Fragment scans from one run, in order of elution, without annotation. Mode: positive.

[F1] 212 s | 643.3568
ProductMz     norm. int.
---------------------------
317.0607      37
643.3522      1000

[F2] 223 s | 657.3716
ProductMz     norm. int.
---------------------------
656.3397      10
657.3692      1000
657.7601      8

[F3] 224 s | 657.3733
ProductMz     norm. int.
---------------------------
656.3397      10
657.3693      1000

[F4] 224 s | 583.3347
ProductMz     norm. int.
---------------------------
287.0598      35
581.2922      38
583.3308      1000

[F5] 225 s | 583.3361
ProductMz     norm. int.
---------------------------
581.3084      48
583.3317      1000

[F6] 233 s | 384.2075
ProductMz     norm. int.
---------------------------
381.7019      99
384.2043      1000

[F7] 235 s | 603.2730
ProductMz     norm. int.
---------------------------
209.0476      65
227.0602      356
228.0621      64
245.0696      515
263.0800      381
264.0809      69
415.1634      1000
416.1692      199
417.1697      49
471.1242      50

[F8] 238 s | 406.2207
ProductMz     norm. int.
---------------------------
404.2129      62
406.2167      1000

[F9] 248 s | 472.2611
ProductMz     norm. int.
---------------------------
133.0877      74
144.0764      42
233.0696      48
469.2501      72
469.7450      58
470.2410      64
472.2569      1000

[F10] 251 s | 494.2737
ProductMz     norm. int.
---------------------------
133.0863      32
144.0752      36
177.1104      39
491.2600      41
491.7580      58
494.2701      1000

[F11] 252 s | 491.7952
ProductMz     norm. int.
---------------------------
133.0885      1000
144.0760      540
177.1113      734
196.0843      505
240.1130      527
331.1762      482

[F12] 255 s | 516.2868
ProductMz     norm. int.
---------------------------
513.2701      48
513.7779      52
516.2828      1000

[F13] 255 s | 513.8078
ProductMz     norm. int.
---------------------------
144.0795      847
214.9187      1000
491.2514      729
491.7668      806

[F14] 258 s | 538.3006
ProductMz     norm. int.
---------------------------
144.0777      34
166.0931      37
535.2889      32
535.7856      62
538.2963      1000

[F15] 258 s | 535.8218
ProductMz     norm. int.
---------------------------
133.0871      964
144.0758      1000

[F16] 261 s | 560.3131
ProductMz     norm. int.
---------------------------
558.2984      65
560.3103      1000

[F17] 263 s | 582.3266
ProductMz     norm. int.
---------------------------
177.1083      31
579.3294      34
579.8067      37
580.3009      34
582.3211      1000

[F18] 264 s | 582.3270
ProductMz     norm. int.
---------------------------
133.0843      60
582.3237      1000

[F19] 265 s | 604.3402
ProductMz     norm. int.
---------------------------
133.0879      33
144.0757      58
166.0866      55
601.3262      52
604.3335      1000

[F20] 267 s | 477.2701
ProductMz     norm. int.
---------------------------
391.1899      55
477.2658      1000

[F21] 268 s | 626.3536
ProductMz     norm. int.
---------------------------
133.0868      95
144.0780      47
177.1161      71
623.3347      74
626.3490      1000

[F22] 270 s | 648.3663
ProductMz     norm. int.
---------------------------
144.0733      52
188.1013      79
645.8506      61
648.3594      1000

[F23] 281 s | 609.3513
ProductMz     norm. int.
---------------------------
199.0926      28
609.3458      1000

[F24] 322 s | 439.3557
ProductMz     norm. int.
---------------------------
200.1274      145
222.1537      40
240.1626      41
256.2253      377
257.2300      45
338.2681      72
366.2599      77
439.3523      1000

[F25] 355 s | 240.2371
ProductMz     norm. int.
---------------------------
95.0868       48
99.0787       33
109.1011      38
165.1631      24
183.1742      180
184.1775      24
240.2332      1000

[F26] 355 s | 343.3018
ProductMz     norm. int.
---------------------------
95.0864       48
109.1017      64
165.1639      22
183.1749      261
184.1776      24
240.2358      1000
240.7432      85
241.2370      583
242.2392      49

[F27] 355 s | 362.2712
ProductMz     norm. int.
---------------------------
126.0514      74
182.1898      113
183.1716      83
240.2321      1000
241.2325      119
262.2139      237
307.2724      512
337.2550      54
353.2437      45
355.2635      80

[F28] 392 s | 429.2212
ProductMz     norm. int.
---------------------------
136.9202      52
254.2483      112
298.2752      126
312.2560      46
327.1583      79
400.1736      55
429.2178      1000

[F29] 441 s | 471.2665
ProductMz     norm. int.
---------------------------
351.1309      156
369.1418      267
387.1519      205
399.1612      99
405.1613      250
423.1724      76
427.2047      49
443.2335      406
444.2349      119
471.2640      1000

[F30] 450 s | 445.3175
ProductMz     norm. int.
---------------------------
142.9384      189
144.9336      56
363.2499      67
364.2448      36
401.1635      35
443.2048      801
445.3143      1000

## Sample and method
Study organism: Homo sapiens
Acquired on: maXis
This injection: health: asthma; material: child mattress dust
Data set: Mattress Dust
Keywords: asthma
